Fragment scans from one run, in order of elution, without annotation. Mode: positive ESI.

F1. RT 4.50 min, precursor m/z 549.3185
abundant [> 30 %] at m/z 126.026, 460.258, 478.259, 479.265.
less abundant [10–30 %] at m/z 86.106, 197.134, 224.061, 236.061, 335.235, 534.216.

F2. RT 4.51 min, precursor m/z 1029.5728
abundant [> 30 %] at m/z 496.271, 497.274.
less abundant [10–30 %] at m/z 462.265, 478.261, 480.278, 481.274, 498.278, 514.282, 515.285, 516.292.

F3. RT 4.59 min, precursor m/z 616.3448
abundant [> 30 %] at m/z 84.089, 129.110, 300.151, 361.684, 393.207, 480.272, 492.278, 518.336, 536.247, 581.264.

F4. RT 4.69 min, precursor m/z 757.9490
abundant [> 30 %] at m/z 462.268, 463.268, 464.280, 465.283, 480.276, 498.289, 516.294.
less abundant [10–30 %] at m/z 481.281, 482.291, 500.301.

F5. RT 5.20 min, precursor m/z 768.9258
abundant [> 30 %] at m/z 464.282, 465.286, 482.294, 522.287.
less abundant [10–30 %] at m/z 120.092, 275.153, 500.299, 501.297, 523.285, 539.269.

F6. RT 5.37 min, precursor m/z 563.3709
abundant [> 30 %] at m/z 563.372.
less abundant [10–30 %] at m/z 108.045, 148.064, 151.010, 191.071, 225.102, 234.095, 330.200, 466.251, 507.310.

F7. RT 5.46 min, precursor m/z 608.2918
abundant [> 30 %] at m/z 608.292.
less abundant [10–30 %] at m/z 160.928, 167.099, 220.184, 235.172, 295.162, 369.239, 371.086, 384.699, 483.201.

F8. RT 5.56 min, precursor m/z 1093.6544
abundant [> 30 %] at m/z 413.341, 493.296, 511.308, 512.312, 529.316.
less abundant [10–30 %] at m/z 414.341, 547.329, 915.714, 916.725, 978.668.

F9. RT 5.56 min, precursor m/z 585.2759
abundant [> 30 %] at m/z 585.276.
less abundant [10–30 %] at m/z 184.076, 297.124, 298.128, 567.268, 583.260.
low abundance [≤ 10 %] at m/z 107.092, 131.085, 233.101, 487.345.

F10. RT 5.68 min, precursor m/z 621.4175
abundant [> 30 %] at m/z 621.419.
less abundant [10–30 %] at m/z 219.854, 227.131, 299.017, 321.079, 335.189, 420.728, 485.740, 540.003, 564.266.

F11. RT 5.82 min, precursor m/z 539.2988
abundant [> 30 %] at m/z 441.331.
less abundant [10–30 %] at m/z 441.394, 442.339, 459.344, 504.309.
low abundance [≤ 10 %] at m/z 149.136, 163.160, 368.175, 460.348, 506.318.

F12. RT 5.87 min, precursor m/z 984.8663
abundant [> 30 %] at m/z 215.140.
less abundant [10–30 %] at m/z 87.051, 254.154, 418.216, 530.259, 541.301, 662.897, 760.363, 802.441, 877.496.

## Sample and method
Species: Mus musculus
Mass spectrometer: maXis
Preparation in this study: Frozen duodenum extracted with methanol-water (7:3); reverse-phase C18 LC-MS on a Bruker maXis impact HD, electrospray positive mode.
This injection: material: duodenum tissue; genotype: germ free; method: C18 reverse phase, ESI positive, maXis impact HD; extract: methanol-water (7:3)
Project: GF vs. SPF Mouse Duodenum
